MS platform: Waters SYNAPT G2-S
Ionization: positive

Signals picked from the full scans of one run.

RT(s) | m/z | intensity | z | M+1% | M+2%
193 | 221.154 | 8.6e2 | - | - | -
193 | 123.044 | 6.6e2 | - | - | -
193 | 123.118 | 6.1e2 | - | - | -
193 | 199.180 | 3.9e2 | - | - | -
197 | 252.125 | 2.3e3 | - | - | -
197 | 153.055 | 2.2e3 | - | - | -
197 | 229.123 | 1.9e3 | - | - | -
197 | 313.111 | 1.9e3 | - | - | -
197 | 187.112 | 1.4e3 | - | - | -
197 | 243.121 | 1.3e3 | - | - | -
197 | 337.162 | 1.2e3 | - | - | -
197 | 179.069 | 9.1e2 | - | - | -
197 | 306.137 | 7.8e2 | - | - | -
201 | 253.105 | 2.3e3 | - | - | -
201 | 273.166 | 1.6e3 | - | - | -
201 | 177.054 | 1.5e3 | - | - | -
201 | 374.254 | 1.4e3 | - | - | -
201 | 235.093 | 1.1e3 | - | - | -
201 | 268.123 | 8.1e2 | - | - | -
201 | 391.137 | 7.7e2 | - | - | -
201 | 327.142 | 6.9e2 | - | - | -
201 | 453.169 | 6.2e2 | - | - | -
201 | 231.138 | 4.8e2 | - | - | -
205 | 232.099 | 1.6e3 | - | - | -
205 | 229.141 | 1.5e3 | - | - | -
205 | 231.100 | 1.1e3 | - | - | -
205 | 215.016 | 3.9e2 | - | - | -
205 | 237.933 | 3.7e2 | - | - | -
208 | 675.500 | 2.2e3 | - | - | -
208 | 674.701 | 2.0e3 | - | - | -
208 | 429.182 | 1.9e3 | - | - | -
208 | 210.118 | 6.7e2 | - | - | -
208 | 275.124 | 5.6e2 | - | - | -
208 | 465.173 | 5.5e2 | - | - | -
208 | 383.167 | 5.2e2 | - | - | -
213 | 125.096 | 1.1e3 | - | - | -
213 | 236.170 | 9.7e2 | - | - | -
213 | 139.076 | 4.4e2 | - | - | -
213 | 153.067 | 4.0e2 | - | - | -
217 | 447.197 | 1.7e3 | - | - | -
217 | 309.166 | 8.6e2 | - | - | -
217 | 321.167 | 7.0e2 | - | - | -
217 | 235.096 | 5.3e2 | - | - | -
217 | 325.055 | 4.3e2 | - | - | -
221 | 365.119 | 1.6e3 | - | - | -
221 | 151.112 | 1.4e3 | - | - | -
221 | 394.196 | 1.3e3 | - | - | -
221 | 261.110 | 8.2e2 | - | - | -
221 | 267.157 | 8.1e2 | - | - | -
221 | 408.133 | 7.9e2 | - | - | -
221 | 341.157 | 4.9e2 | - | - | -
221 | 110.009 | 4.5e2 | - | - | -
221 | 209.927 | 4.3e2 | - | - | -
225 | 146.060 | 1.8e3 | - | - | -
225 | 181.072 | 5.4e2 | - | - | -
225 | 393.198 | 3.3e2 | - | - | -
230 | 161.096 | 2.1e3 | - | - | -
230 | 307.115 | 2.0e3 | - | - | -
230 | 401.141 | 1.1e3 | - | - | -
230 | 112.956 | 1.0e3 | - | - | -
230 | 505.127 | 7.5e2 | - | - | -
230 | 393.206 | 6.5e2 | - | - | -
230 | 135.044 | 5.9e2 | - | - | -
230 | 294.132 | 5.3e2 | - | - | -
230 | 499.108 | 4.4e2 | - | - | -
233 | 497.125 | 2.2e3 | - | - | -
233 | 165.055 | 2.1e3 | - | - | -
233 | 301.162 | 2.1e3 | - | - | -
233 | 167.107 | 1.5e3 | - | - | -
233 | 229.081 | 1.3e3 | - | - | -
233 | 453.177 | 5.2e2 | - | - | -
233 | 255.159 | 3.6e2 | - | - | -
233 | 196.914 | 3.3e2 | - | - | -
237 | 443.153 | 1.8e3 | - | - | -
237 | 405.115 | 1.8e3 | - | - | -
237 | 421.110 | 9.1e2 | - | - | -
237 | 109.065 | 8.0e2 | - | - | -
237 | 273.109 | 7.7e2 | - | - | -
237 | 213.023 | 6.0e2 | - | - | -
237 | 209.939 | 5.6e2 | - | - | -
237 | 281.072 | 5.3e2 | - | - | -
241 | 130.967 | 9.2e2 | - | - | -
241 | 237.937 | 4.4e2 | - | - | -
241 | 222.083 | 3.3e2 | - | - | -
245 | 180.102 | 2.2e3 | - | - | -
245 | 217.031 | 1.6e3 | - | - | -
245 | 153.092 | 5.6e2 | - | - | -
249 | 326.196 | 1.7e3 | - | - | -
249 | 247.095 | 1.1e3 | - | - | -
249 | 523.253 | 5.2e2 | - | - | -
249 | 220.112 | 4.1e2 | - | - | -
253 | 140.069 | 2.1e3 | - | - | -
253 | 454.208 | 1.5e3 | - | - | -
253 | 287.087 | 1.5e3 | - | - | -
253 | 151.075 | 1.1e3 | - | - | -
253 | 291.123 | 9.3e2 | - | - | -
253 | 305.136 | 4.2e2 | - | - | -
253 | 156.043 | 3.4e2 | - | - | -
253 | 139.040 | 3.2e2 | - | - | -
253 | 138.990 | 2.7e2 | - | - | -
258 | 451.194 | 1.5e3 | - | - | -
258 | 117.070 | 1.2e3 | - | - | -
258 | 252.129 | 5.6e2 | - | - | -
261 | 221.116 | 1.2e3 | - | - | -
265 | 413.142 | 2.0e3 | - | - | -
265 | 164.066 | 1.6e3 | - | - | -
265 | 245.154 | 1.3e3 | - | - | -
265 | 237.110 | 9.8e2 | - | - | -
265 | 229.156 | 5.5e2 | - | - | -
269 | 169.060 | 2.3e3 | - | - | -
269 | 128.062 | 2.2e3 | - | - | -
269 | 131.086 | 2.0e3 | - | - | -
269 | 183.117 | 2.0e3 | - | - | -
269 | 229.087 | 1.8e3 | - | - | -
269 | 109.102 | 1.8e3 | - | - | -
269 | 189.128 | 1.6e3 | - | - | -
269 | 157.101 | 1.6e3 | - | - | -
269 | 235.096 | 1.5e3 | - | - | -
269 | 181.122 | 1.2e3 | - | - | -
269 | 145.064 | 1.2e3 | - | - | -
269 | 207.138 | 1.2e3 | - | - | -
269 | 115.055 | 1.1e3 | - | - | -
269 | 281.137 | 1.1e3 | - | - | -
269 | 141.070 | 1.1e3 | - | - | -
269 | 203.143 | 9.9e2 | - | - | -
269 | 185.132 | 8.8e2 | - | - | -
269 | 155.086 | 8.7e2 | - | - | -
269 | 171.117 | 8.3e2 | - | - | -
269 | 169.101 | 8.0e2 | - | - | -
269 | 123.044 | 7.6e2 | - | - | -
269 | 205.086 | 4.1e2 | - | - | -
273 | 460.102 | 2.3e3 | - | - | -
273 | 469.203 | 1.9e3 | - | - | -
273 | 273.110 | 1.6e3 | - | - | -
273 | 175.112 | 1.4e3 | - | - | -
273 | 353.157 | 1.1e3 | - | - | -
273 | 261.110 | 6.8e2 | - | - | -
273 | 293.173 | 6.7e2 | - | - | -
273 | 303.074 | 6.2e2 | - | - | -
273 | 325.162 | 3.9e2 | - | - | -
273 | 152.987 | 3.7e2 | - | - | -
278 | 227.126 | 2.0e3 | - | - | -
278 | 137.060 | 1.9e3 | - | - | -
278 | 233.154 | 1.6e3 | - | - | -
281 | 450.176 | 1.7e3 | - | - | -
281 | 236.939 | 1.3e3 | - | - | -
281 | 307.151 | 7.5e2 | - | - | -
281 | 309.178 | 4.1e2 | - | - | -
281 | 280.098 | 3.3e2 | - | - | -
286 | 291.120 | 2.4e3 | - | - | -
286 | 223.133 | 2.3e3 | - | - | -
286 | 219.138 | 1.9e3 | - | - | -
286 | 163.112 | 1.6e3 | - | - | -
286 | 364.059 | 1.4e3 | - | - | -
286 | 147.081 | 9.7e2 | - | - | -
286 | 187.112 | 9.6e2 | - | - | -
286 | 309.081 | 4.5e2 | - | - | -
289 | 339.177 | 1.2e3 | - | - | -
289 | 356.243 | 1.2e3 | - | - | -
289 | 279.121 | 1.2e3 | - | - | -
289 | 158.961 | 1.2e3 | - | - | -
289 | 130.967 | 8.1e2 | - | - | -
289 | 281.172 | 7.4e2 | - | - | -
289 | 395.254 | 6.8e2 | - | - | -
289 | 545.282 | 6.7e2 | - | - | -
289 | 181.933 | 5.2e2 | - | - | -
289 | 306.096 | 5.1e2 | - | - | -
289 | 220.112 | 4.1e2 | - | - | -
289 | 179.108 | 3.8e2 | - | - | -
289 | 261.131 | 3.7e2 | - | - | -
293 | 163.076 | 2.4e3 | - | - | -
293 | 117.935 | 1.1e3 | - | - | -
293 | 479.117 | 8.5e2 | - | - | -
293 | 553.237 | 7.8e2 | - | - | -
293 | 197.910 | 3.5e2 | - | - | -
293 | 288.102 | 2.2e2 | - | - | -
298 | 144.993 | 9.0e2 | - | - | -
298 | 279.159 | 4.0e2 | - | - | -
298 | 156.044 | 4.0e2 | - | - | -
298 | 282.222 | 3.7e2 | - | - | -
298 | 135.993 | 3.1e2 | - | - | -
298 | 103.956 | 2.9e2 | - | - | -
298 | 290.859 | 2.4e2 | - | - | -
298 | 219.929 | 1.9e2 | - | - | -
301 | 165.091 | 2.4e3 | - | - | -
301 | 207.109 | 3.2e2 | - | - | -
301 | 213.923 | 2.9e2 | - | - | -
301 | 225.110 | 2.3e2 | - | - | -
306 | 151.076 | 2.2e3 | - | - | -
306 | 251.165 | 1.9e3 | - | - | -
306 | 149.096 | 1.9e3 | - | - | -
306 | 163.112 | 1.2e3 | - | - | -
306 | 121.101 | 1.1e3 | - | - | -
306 | 345.181 | 7.9e2 | - | - | -
306 | 325.056 | 5.8e2 | - | - | -
306 | 476.248 | 5.3e2 | - | - | -
306 | 101.940 | 4.3e2 | - | - | -
306 | 411.234 | 3.9e2 | - | - | -
306 | 168.102 | 3.8e2 | - | - | -
306 | 149.060 | 3.4e2 | - | - | -
